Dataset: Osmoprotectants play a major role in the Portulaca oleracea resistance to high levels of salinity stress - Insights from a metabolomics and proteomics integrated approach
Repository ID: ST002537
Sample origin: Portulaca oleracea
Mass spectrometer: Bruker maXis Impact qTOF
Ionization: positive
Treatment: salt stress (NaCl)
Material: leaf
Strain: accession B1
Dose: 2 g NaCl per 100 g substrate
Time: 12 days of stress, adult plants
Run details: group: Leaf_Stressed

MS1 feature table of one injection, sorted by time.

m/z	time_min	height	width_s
550.627	5.62	8.3e2	11
1222.988	5.63	8.0e2	6
681.491	5.65	1.1e3	32
778.564	5.65	7.2e2	3
893.979	5.66	1.1e3	3
430.911	5.66	9.7e2	17
933.007	5.67	8.7e2	5
367.112	5.67	8.4e2	11
299.872	5.67	8.3e2	7
1099.782	5.67	7.9e2	10
838.595	5.68	1.1e3	14
816.591	5.68	9.4e2	35
925.661	5.68	9.3e2	4
858.702	5.69	1.2e3	14
868.120	5.69	1.0e3	33
810.078	5.69	9.3e2	4
855.953	5.70	9.3e2	8
781.057	5.70	8.1e2	17
874.965	5.70	1.5e3	10
752.035	5.70	9.3e2	18
378.899	5.70	8.0e2	7
758.882	5.71	1.4e3	11
1042.244	5.71	8.2e2	20
658.488	5.72	1.1e3	11
787.601	5.72	7.6e2	2
700.841	5.73	1.3e3	74
431.240	5.73	9.1e2	14
991.049	5.73	7.5e2	10
693.493	5.73	7.3e2	14
295.298	5.74	7.4e2	9
340.258	5.74	7.4e2	4
839.100	5.75	8.6e2	6
341.305	5.75	9.8e2	14
468.388	5.75	9.7e2	8
436.276	5.76	1.4e3	18
897.139	5.76	1.1e3	40
526.430	5.76	8.1e2	4
345.131	5.77	1.2e3	3
495.831	5.77	1.2e3	22
816.924	5.77	1.2e3	205
700.508	5.77	8.4e2	10
898.547	5.78	9.6e2	10
637.558	5.78	9.3e2	10
324.151	5.78	9.2e2	16
893.980	5.78	8.4e2	6
719.853	5.79	1.2e3	4
983.702	5.79	1.2e3	22
341.305	5.79	9.8e2	14
913.995	5.79	8.4e2	13
1282.809	5.79	8.3e2	10
758.220	5.80	9.9e2	18
977.496	5.80	9.8e2	13
720.521	5.80	8.8e2	10
926.159	5.80	1.1e3	29
433.329	5.80	8.6e2	3
936.522	5.81	9.8e2	12
839.099	5.81	8.4e2	2
354.284	5.81	7.9e2	12
778.565	5.81	7.4e2	7
909.527	5.82	1.2e3	12
1051.494	5.82	9.3e2	9
934.500	5.82	8.4e2	7
684.200	5.82	7.6e2	3
891.524	5.83	1.2e3	12
835.937	5.83	8.4e2	4
371.228	5.83	8.2e2	6
1440.931	5.84	1.2e3	11
642.800	5.84	1.0e3	9
894.973	5.84	9.4e2	3
991.050	5.84	8.6e2	6
984.513	5.85	1.3e3	11
700.840	5.85	1.0e3	12
925.530	5.85	9.7e2	10
953.522	5.85	8.5e2	11
983.701	5.85	8.3e2	4
978.498	5.85	8.2e2	8
642.512	5.85	7.9e2	4
1438.924	5.85	1.3e3	13
939.533	5.85	1.1e3	11
952.695	5.85	1.0e3	3
1283.814	5.85	1.0e3	11
550.626	5.85	7.5e2	5
976.495	5.86	1.3e3	12
1521.964	5.86	9.3e2	14
758.218	5.86	8.9e2	7
952.513	5.86	8.2e2	8
867.619	5.86	8.0e2	4
981.517	5.86	7.8e2	7
894.044	5.86	7.7e2	8
344.227	5.87	1.3e3	25
1000.485	5.87	7.6e2	4
983.511	5.88	1.3e3	12
971.702	5.88	1.1e3	45
1441.929	5.88	1.0e3	10
430.912	5.88	7.6e2	4
751.534	5.89	8.0e2	7
932.672	5.89	7.5e2	5
359.315	5.89	7.3e2	5
874.632	5.90	1.0e3	33
391.350	5.90	1.0e3	10
739.202	5.90	8.8e2	12
664.463	5.90	8.3e2	18
1071.265	5.90	1.0e3	13
836.607	5.90	9.2e2	8
933.344	5.91	8.3e2	10
661.812	5.91	7.2e2	9
789.617	5.92	1.1e3	6
468.388	5.92	1.1e3	8
295.298	5.92	1.0e3	6
855.285	5.92	8.5e2	14
1010.731	5.92	8.2e2	8
372.319	5.93	1.3e3	26
896.638	5.93	1.2e3	26
778.563	5.93	8.7e2	4
306.893	5.93	8.6e2	35
297.242	5.93	8.0e2	4
315.155	5.94	8.1e2	6
383.365	5.94	7.9e2	6
662.148	5.94	7.5e2	4
498.898	5.94	7.2e2	4
817.259	5.95	1.1e3	12
678.617	5.95	7.4e2	6
1012.720	5.95	1.0e3	4
925.658	5.95	9.8e2	18
378.901	5.95	8.3e2	3
1041.743	5.95	7.8e2	7
855.952	5.98	1.3e3	26
339.344	5.99	1.3e3	137
809.576	5.99	1.1e3	20
461.362	5.99	9.9e2	61
747.794	5.99	9.9e2	9
438.377	5.99	9.7e2	32
983.702	5.99	9.6e2	17
759.218	6.00	1.5e3	52
1521.967	6.00	9.2e2	14
681.160	6.00	8.7e2	3
585.497	6.00	1.0e3	10
751.534	6.00	8.9e2	34
739.536	6.02	1.3e3	21
509.847	6.02	1.1e3	14
313.273	6.03	1.5e3	25
872.635	6.03	1.1e3	17
551.502	6.03	8.8e2	9
838.596	6.03	8.4e2	12
586.539	6.04	1.3e3	10
353.265	6.04	1.0e3	21
913.998	6.04	1.0e3	9
868.118	6.05	9.4e2	34
722.513	6.05	8.5e2	14
720.522	6.05	7.4e2	12
587.356	6.05	1.4e3	43
720.189	6.05	1.3e3	13
592.499	6.05	1.0e3	9
299.257	6.05	9.6e2	7
932.675	6.05	9.2e2	26
952.355	6.05	8.4e2	18
758.218	6.05	8.4e2	25
545.507	6.06	7.9e2	8
327.078	6.06	7.8e2	6
875.630	6.06	7.4e2	6
840.647	6.08	1.0e3	16
841.651	6.08	1.0e3	5
700.510	6.08	8.7e2	11
817.257	6.08	7.2e2	4
693.493	6.09	9.3e2	17
1010.400	6.09	7.9e2	4
406.329	6.10	8.7e2	7
506.852	6.10	8.0e2	13
816.591	6.10	9.8e2	3
875.301	6.10	9.7e2	50
1100.285	6.10	9.2e2	8
836.606	6.10	9.0e2	17
778.564	6.10	8.6e2	9
913.326	6.10	7.6e2	6
331.924	6.10	7.3e2	3
809.577	6.11	8.5e2	7
839.102	6.11	8.0e2	3
1012.723	6.12	9.4e2	13
984.706	6.12	8.6e2	5
893.979	6.13	1.1e3	6
739.869	6.13	1.1e3	13
797.912	6.14	1.0e3	16
661.811	6.14	8.9e2	5
295.920	6.14	7.7e2	4
810.077	6.14	7.7e2	3
623.452	6.15	1.1e3	4
678.616	6.15	1.0e3	84
367.113	6.15	9.4e2	4
468.388	6.15	7.2e2	7
778.230	6.15	1.4e3	19
816.589	6.15	8.4e2	4
431.242	6.15	8.2e2	4
781.056	6.16	9.6e2	16
509.848	6.16	8.3e2	4
360.322	6.16	7.7e2	7
1042.242	6.16	7.5e2	4
1010.731	6.17	9.7e2	6
473.337	6.17	9.0e2	10
733.535	6.17	8.4e2	4
839.095	6.17	7.5e2	3
